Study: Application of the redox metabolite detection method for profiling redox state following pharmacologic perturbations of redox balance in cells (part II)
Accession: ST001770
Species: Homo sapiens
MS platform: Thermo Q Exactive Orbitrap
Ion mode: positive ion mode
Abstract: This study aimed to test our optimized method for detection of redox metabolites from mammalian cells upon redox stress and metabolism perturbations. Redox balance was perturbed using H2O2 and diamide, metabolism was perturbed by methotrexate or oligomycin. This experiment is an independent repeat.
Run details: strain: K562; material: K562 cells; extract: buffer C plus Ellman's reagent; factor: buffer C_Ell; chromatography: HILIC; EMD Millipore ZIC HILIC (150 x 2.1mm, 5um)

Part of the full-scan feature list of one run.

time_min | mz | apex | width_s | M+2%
13.99 | 415.175 | 1.6e5 | 9 | -
13.99 | 203.183 | 9.6e4 | 226 | -
13.99 | 172.152 | 9.1e4 | 190 | -
13.99 | 87.079 | 8.4e4 | 19 | -
13.99 | 371.100 | 6.8e4 | 33 | -
13.99 | 89.060 | 5.2e4 | 9 | -
14.03 | 175.180 | 4.7e5 | 9 | -
14.03 | 643.300 | 2.6e5 | 24 | -
14.03 | 130.142 | 1.1e5 | 48 | -
14.03 | 304.247 | 1.1e5 | 187 | -
14.03 | 589.287 | 1.0e5 | 9 | -
14.03 | 265.179 | 6.6e4 | 15 | -
14.07 | 70.065 | 6.6e5 | 11 | -
14.07 | 567.306 | 3.9e5 | 24 | -
14.07 | 175.103 | 3.4e5 | 11 | -
14.07 | 72.081 | 2.0e5 | 30 | -
14.07 | 238.114 | 1.9e5 | 37 | -
14.07 | 74.023 | 1.2e5 | 11 | -
14.07 | 409.158 | 1.1e5 | 9 | -
14.07 | 537.165 | 1.0e5 | 107 | -
14.07 | 90.091 | 7.1e4 | 11 | -
14.10 | 175.108 | 1.0e6 | 11 | -
14.10 | 719.434 | 9.0e5 | 17 | -
14.10 | 372.216 | 6.3e5 | 19 | -
14.10 | 175.058 | 4.8e5 | 13 | -
14.10 | 175.105 | 4.2e5 | 22 | -
14.10 | 292.197 | 3.6e5 | 22 | -
14.10 | 893.543 | 2.1e5 | 17 | -
14.10 | 871.561 | 1.6e5 | 17 | -
14.10 | 371.200 | 1.3e5 | 11 | -
14.10 | 112.087 | 1.1e5 | 22 | -
14.10 | 391.283 | 1.1e5 | 17 | -
14.10 | 120.055 | 1.1e5 | 9 | -
14.10 | 328.011 | 1.0e5 | 11 | -
14.10 | 131.129 | 9.1e4 | 26 | -
14.14 | 697.452 | 8.3e5 | 15 | -
14.14 | 114.102 | 2.4e5 | 17 | -
14.14 | 795.427 | 1.8e5 | 13 | -
14.14 | 174.804 | 1.7e5 | 17 | -
14.14 | 368.195 | 1.6e5 | 28 | -
14.14 | 73.063 | 1.5e5 | 15 | -
14.14 | 735.399 | 1.3e5 | 13 | -
14.14 | 175.372 | 1.2e5 | 19 | -
14.17 | 175.129 | 7.9e5 | 17 | -
14.17 | 219.108 | 5.8e5 | 22 | -
14.17 | 175.180 | 5.6e5 | 13 | -
14.17 | 561.287 | 2.4e5 | 19 | -
14.17 | 547.300 | 1.7e5 | 9 | -
14.17 | 117.074 | 1.0e5 | 22 | -
14.17 | 330.008 | 1.0e5 | 252 | -
14.17 | 98.984 | 7.5e4 | 48 | -
14.17 | 102.091 | 6.0e4 | 24 | -
14.17 | 463.147 | 5.8e4 | 11 | -
14.21 | 157.108 | 5.9e5 | 22 | -
14.21 | 387.210 | 5.1e5 | 30 | -
14.21 | 175.131 | 4.6e5 | 13 | -
14.21 | 179.090 | 3.5e5 | 37 | -
14.21 | 387.176 | 3.2e5 | 24 | -
14.21 | 741.415 | 2.7e5 | 19 | -
14.21 | 546.327 | 2.3e5 | 19 | -
14.21 | 469.189 | 2.2e5 | 33 | -
14.21 | 351.235 | 1.9e5 | 19 | -
14.21 | 359.238 | 1.7e5 | 19 | -
14.21 | 119.085 | 1.7e5 | 617 | -
14.21 | 817.409 | 1.7e5 | 19 | -
14.21 | 665.281 | 1.7e5 | 30 | -
14.21 | 583.270 | 1.5e5 | 22 | -
14.21 | 373.187 | 1.4e5 | 22 | -
14.21 | 174.866 | 1.3e5 | 17 | -
14.21 | 79.021 | 1.1e5 | 127 | -
14.25 | 393.193 | 6.1e5 | 30 | -
14.25 | 254.092 | 2.3e5 | 41 | -
14.25 | 388.201 | 1.8e5 | 26 | -
14.25 | 175.098 | 1.7e5 | 9 | -
14.25 | 213.065 | 1.4e5 | 33 | -
14.25 | 235.169 | 1.3e5 | 335 | -
14.25 | 180.074 | 1.1e5 | 15 | -
14.25 | 839.389 | 9.9e4 | 13 | -
14.25 | 537.165 | 9.8e4 | 280 | -
14.25 | 131.101 | 9.0e4 | 15 | -
14.25 | 115.086 | 7.4e4 | 20 | -
14.25 | 125.090 | 6.4e4 | 188 | -
14.25 | 150.026 | 5.4e4 | 50 | -
14.28 | 235.098 | 1.5e5 | 37 | -
14.28 | 172.116 | 1.3e5 | 276 | -
14.28 | 589.286 | 1.2e5 | 11 | -
14.28 | 421.334 | 1.2e5 | 35 | -
14.28 | 358.184 | 1.0e5 | 28 | -
14.28 | 184.123 | 9.4e4 | 13 | -
14.28 | 428.035 | 8.5e4 | 9 | -
14.28 | 265.179 | 6.4e4 | 74 | -
14.28 | 90.091 | 5.4e4 | 52 | -
14.32 | 198.104 | 2.3e5 | 37 | -
14.32 | 415.175 | 1.9e5 | 17 | -
14.32 | 491.171 | 1.9e5 | 13 | -
14.32 | 409.158 | 1.0e5 | 17 | -
14.32 | 220.086 | 6.3e4 | 15 | -
14.36 | 175.093 | 1.9e5 | 13 | -
14.36 | 304.247 | 9.6e4 | 280 | -
14.36 | 155.106 | 7.8e4 | 271 | -
14.36 | 414.005 | 7.2e4 | 24 | -
14.36 | 146.159 | 7.1e4 | 9 | -
14.36 | 100.112 | 6.9e4 | 24 | -
14.36 | 313.075 | 6.6e4 | 22 | -
14.36 | 253.058 | 6.5e4 | 15 | -
14.36 | 393.041 | 5.4e4 | 11 | -
14.36 | 159.168 | 5.0e4 | 9 | -
14.39 | 295.077 | 2.0e5 | 26 | -
14.39 | 828.088 | 1.6e5 | 20 | -
14.39 | 241.064 | 1.5e5 | 17 | -
14.39 | 252.163 | 1.4e5 | 24 | -
14.39 | 610.182 | 1.3e5 | 31 | -
14.39 | 513.153 | 8.6e4 | 15 | -
14.39 | 325.046 | 8.6e4 | 15 | -
14.39 | 235.056 | 8.5e4 | 15 | -
14.39 | 237.080 | 7.7e4 | 15 | -
14.39 | 827.918 | 7.5e4 | 11 | -
14.39 | 141.091 | 5.1e4 | 13 | -
14.39 | 483.991 | 4.9e4 | 55 | -
14.43 | 317.059 | 3.0e5 | 22 | -
14.43 | 136.021 | 1.4e5 | 285 | -
14.43 | 339.041 | 1.2e5 | 20 | -
14.43 | 333.024 | 8.5e4 | 20 | -
14.43 | 235.047 | 8.4e4 | 13 | -
14.43 | 132.102 | 6.9e4 | 123 | -
14.43 | 317.047 | 6.2e4 | 13 | -
14.43 | 287.221 | 5.9e4 | 66 | -
14.43 | 355.005 | 5.5e4 | 11 | -
14.43 | 143.106 | 5.2e4 | 9 | -
14.43 | 86.060 | 4.6e4 | 153 | -
14.46 | 259.074 | 1.2e5 | 22 | -
14.46 | 319.029 | 5.1e4 | 13 | -
14.46 | 463.146 | 4.9e4 | 72 | -
14.46 | 171.099 | 4.7e4 | 26 | -
14.50 | 159.117 | 1.2e5 | 521 | -
14.50 | 328.011 | 1.0e5 | 273 | -
14.50 | 322.992 | 9.7e4 | 46 | -
14.50 | 215.223 | 9.7e4 | 274 | -
14.50 | 391.283 | 7.6e4 | 99 | -
14.50 | 276.073 | 7.5e4 | 15 | -
14.50 | 139.050 | 6.9e4 | 263 | -
14.50 | 484.975 | 5.3e4 | 63 | -
14.50 | 98.984 | 5.1e4 | 263 | -
14.54 | 175.181 | 1.1e5 | 20 | -
14.54 | 710.363 | 7.3e4 | 15 | -
14.54 | 266.966 | 5.7e4 | 92 | -
14.54 | 219.195 | 5.4e4 | 114 | -
14.54 | 365.206 | 4.6e4 | 44 | -
14.54 | 399.345 | 4.6e4 | 9 | -
14.57 | 123.117 | 5.9e4 | 114 | -
14.57 | 175.059 | 5.8e4 | 9 | -
14.61 | 621.442 | 1.4e5 | 44 | -
14.61 | 828.254 | 8.1e4 | 13 | -
14.61 | 212.105 | 6.3e4 | 20 | -
14.61 | 132.065 | 6.1e4 | 260 | -
14.61 | 341.002 | 5.1e4 | 63 | -
14.61 | 209.153 | 4.4e4 | 125 | -
14.65 | 313.175 | 9.1e4 | 269 | -
14.65 | 177.957 | 6.2e4 | 180 | -
14.65 | 250.188 | 6.1e4 | 116 | -
14.65 | 212.084 | 5.4e4 | 50 | -
14.65 | 175.131 | 5.4e4 | 18 | -
14.65 | 128.107 | 5.1e4 | 101 | -
14.65 | 464.372 | 4.6e4 | 13 | -
14.68 | 183.078 | 1.1e5 | 263 | -
14.68 | 362.984 | 5.2e4 | 85 | -
14.72 | 175.112 | 1.8e5 | 15 | -
14.72 | 383.399 | 1.1e5 | 131 | -
14.72 | 238.180 | 7.3e4 | 193 | -
14.72 | 400.243 | 6.6e4 | 265 | -
14.72 | 146.171 | 5.9e4 | 18 | -
14.72 | 285.199 | 5.5e4 | 223 | -
14.72 | 383.217 | 4.8e4 | 50 | -
14.72 | 207.159 | 4.5e4 | 44 | -
14.72 | 101.071 | 4.4e4 | 11 | -
14.76 | 262.906 | 1.2e5 | 134 | -
14.76 | 149.060 | 5.6e4 | 138 | -
14.76 | 521.063 | 5.3e4 | 13 | -
14.76 | 828.421 | 4.8e4 | 11 | -
14.79 | 211.169 | 5.3e4 | 68 | -
14.83 | 147.076 | 6.9e4 | 125 | -
14.87 | 176.923 | 6.4e4 | 190 | -
14.87 | 448.362 | 5.0e4 | 57 | -
14.87 | 236.998 | 4.8e4 | 55 | -
14.94 | 146.159 | 6.2e4 | 50 | -
14.94 | 89.107 | 4.9e4 | 24 | -
14.97 | 172.097 | 5.8e4 | 175 | -
15.01 | 198.905 | 1.1e5 | 188 | -
15.01 | 238.897 | 6.8e4 | 177 | -
15.01 | 434.333 | 4.8e4 | 101 | -
15.05 | 142.948 | 4.8e5 | 250 | -
15.12 | 464.372 | 5.4e4 | 59 | -
15.12 | 709.647 | 5.0e4 | 15 | -
15.16 | 710.219 | 1.3e5 | 44 | -
15.16 | 284.888 | 7.0e4 | 90 | -
15.19 | 167.106 | 5.2e4 | 127 | -
15.19 | 178.122 | 5.2e4 | 64 | -
15.19 | 158.913 | 4.5e4 | 77 | -
15.27 | 621.568 | 7.4e4 | 31 | -
15.27 | 146.160 | 6.5e4 | 15 | -
